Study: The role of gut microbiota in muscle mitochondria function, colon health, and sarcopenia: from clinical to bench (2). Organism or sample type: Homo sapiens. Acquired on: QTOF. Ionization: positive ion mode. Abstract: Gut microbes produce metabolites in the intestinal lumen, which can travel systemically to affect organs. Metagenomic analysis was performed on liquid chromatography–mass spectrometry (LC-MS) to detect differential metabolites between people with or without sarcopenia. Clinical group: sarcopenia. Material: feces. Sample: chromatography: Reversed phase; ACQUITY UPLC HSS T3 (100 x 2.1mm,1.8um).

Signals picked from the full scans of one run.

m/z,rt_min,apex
291.049,1.43,1.7e3
137.046,1.43,3.2e4
72.081,1.43,3.3e3
275.075,1.44,2.4e3
182.068,1.47,1.9e3
434.190,1.48,2.1e5
188.107,1.48,3.3e3
268.104,1.48,2.4e3
152.057,1.49,2.6e4
274.013,1.54,2.5e3
79.055,1.54,2.5e3
204.102,1.55,2.8e4
259.049,1.55,5.3e3
183.063,1.55,5.0e3
97.065,1.55,3.8e3
143.070,1.55,3.6e3
125.060,1.55,2.6e3
184.061,1.55,2.0e3
161.081,1.55,1.8e3
359.101,1.55,1.7e3
181.017,1.56,2.8e3
245.161,1.57,1.9e3
180.102,1.64,1.9e3
150.092,1.64,1.7e3
173.961,1.65,1.3e4
260.160,1.67,4.3e3
98.976,1.68,5.8e4
140.002,1.68,7.2e3
246.145,1.68,3.3e3
142.062,1.68,1.8e3
155.974,1.68,6.1e3
114.948,1.69,9.7e3
224.092,1.69,1.7e3
268.104,1.70,7.4e4
203.139,1.70,6.8e3
72.938,1.70,4.3e3
214.988,1.70,3.1e3
172.977,1.70,2.0e3
132.102,1.73,4.9e3
189.124,1.73,7.2e3
